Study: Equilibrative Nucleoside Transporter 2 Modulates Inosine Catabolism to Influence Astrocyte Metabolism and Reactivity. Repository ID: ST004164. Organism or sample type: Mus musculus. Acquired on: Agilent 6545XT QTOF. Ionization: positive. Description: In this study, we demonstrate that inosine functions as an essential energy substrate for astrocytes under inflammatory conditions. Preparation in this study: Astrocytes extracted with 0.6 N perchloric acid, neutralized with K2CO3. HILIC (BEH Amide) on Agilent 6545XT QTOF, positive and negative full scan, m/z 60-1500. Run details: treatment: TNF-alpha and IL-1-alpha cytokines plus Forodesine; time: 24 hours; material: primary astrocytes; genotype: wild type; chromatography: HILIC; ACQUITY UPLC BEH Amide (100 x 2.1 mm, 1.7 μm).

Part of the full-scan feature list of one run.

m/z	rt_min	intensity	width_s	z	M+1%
780.154	8.06	3.1e2	2	-	-
952.967	8.07	1.2e3	19	-	-
1071.334	8.07	8.5e2	21	-	-
779.976	8.07	7.0e2	15	-	-
956.737	8.07	6.0e2	22	-	-
781.790	8.07	5.3e2	17	-	-
781.334	8.07	4.2e2	9	-	-
782.968	8.07	3.1e2	3	-	-
716.727	8.07	2.9e2	5	-	-
955.409	8.08	5.2e2	26	-	-
957.296	8.08	5.0e2	11	-	-
1074.207	8.08	4.8e2	19	-	-
125.071	8.08	2.7e2	5	-	-
143.154	8.08	2.7e2	5	-	-
714.810	8.09	1.3e3	17	-	-
116.070	8.09	3.5e2	5	-	-
1224.379	8.09	3.4e2	13	-	-
954.741	8.10	6.6e2	9	-	-
859.568	8.10	5.7e2	21	-	-
859.768	8.10	4.9e2	16	-	-
781.880	8.10	4.2e2	20	-	-
1224.665	8.10	3.2e2	3	-	-
251.981	8.10	3.0e2	13	-	-
857.270	8.10	1.0e3	19	-	-
1071.835	8.10	7.3e2	18	-	-
1071.208	8.10	7.3e2	16	-	-
1071.960	8.10	6.1e2	19	-	-
781.427	8.10	5.5e2	26	-	-
1074.332	8.10	5.5e2	16	-	-
953.189	8.10	5.0e2	13	-	-
659.825	8.10	3.9e2	6	-	-
155.069	8.10	3.0e2	4	-	-
857.671	8.11	1.0e3	17	-	-
715.061	8.11	5.3e2	10	-	-
955.522	8.11	4.9e2	14	-	-
1074.457	8.11	4.9e2	16	-	-
783.061	8.11	3.6e2	2	-	-
956.625	8.12	4.3e2	2	-	-
109.064	8.12	3.7e2	5	-	-
857.571	8.13	1.2e3	22	-	-
1071.459	8.13	1.1e3	22	-	-
714.560	8.13	1.1e3	20	3	84
857.470	8.14	1.3e3	21	-	-
1071.709	8.14	9.5e2	21	-	-
954.852	8.14	8.9e2	19	-	-
909.940	8.14	6.6e2	11	-	-
957.406	8.14	5.4e2	16	-	-
957.518	8.14	4.9e2	8	-	-
954.963	8.15	1.1e3	17	-	-
857.169	8.15	8.5e2	14	-	-
779.246	8.15	5.3e2	25	-	-
1071.585	8.15	1.1e3	23	-	-
819.047	8.15	4.5e2	9	-	-
1074.081	8.15	4.2e2	18	2	87
153.091	8.15	3.4e2	14	-	-
859.466	8.15	3.3e2	6	-	-
235.060	8.15	2.8e2	9	-	-
953.079	8.16	8.5e2	18	-	-
909.831	8.16	5.7e2	7	3	87
715.142	8.16	2.9e2	4	-	-
955.074	8.17	8.9e2	20	-	-
955.297	8.17	6.9e2	20	-	-
910.051	8.17	5.8e2	10	-	-
910.274	8.17	4.0e2	6	-	-
81.913	8.18	5.9e2	370	-	-
859.867	8.18	3.5e2	10	-	-
137.096	8.18	2.7e2	5	-	-
714.643	8.19	1.4e3	16	-	-
139.075	8.19	3.3e2	12	-	-
781.517	8.20	6.5e2	22	-	-
857.771	8.20	5.7e2	23	-	-
819.145	8.20	5.7e2	7	-	-
113.115	8.20	3.4e2	14	-	-
955.187	8.20	1.0e3	22	-	-
716.474	8.20	4.0e2	12	-	-
155.069	8.20	2.9e2	5	-	-
781.700	8.22	5.7e2	25	-	-
125.071	8.22	3.2e2	5	-	-
99.099	8.22	3.1e2	3	-	-
144.102	8.22	2.6e2	6	-	-
716.642	8.24	5.5e2	14	-	-
304.898	8.24	3.0e2	7	-	-
109.064	8.24	4.1e2	7	-	-
781.793	8.25	5.1e2	7	-	-
156.147	8.25	3.5e2	31	-	-
153.138	8.25	3.1e2	5	-	-
156.961	8.25	2.8e2	9	-	-
715.060	8.25	2.7e2	4	-	-
128.070	8.25	2.5e2	4	-	-
55.054	8.26	3.8e2	23	-	-
859.671	8.27	3.5e2	3	-	-
79.054	8.27	3.2e2	5	-	-
315.239	8.29	3.7e2	11	-	-
251.981	8.31	2.7e2	8	-	-
99.099	8.32	3.3e2	8	-	-
121.101	8.33	5.8e2	113	-	-
125.071	8.34	3.8e2	5	-	-
130.159	8.34	4.1e2	10	-	-
155.069	8.34	3.0e2	4	-	-
182.081	8.35	3.2e2	3	-	-
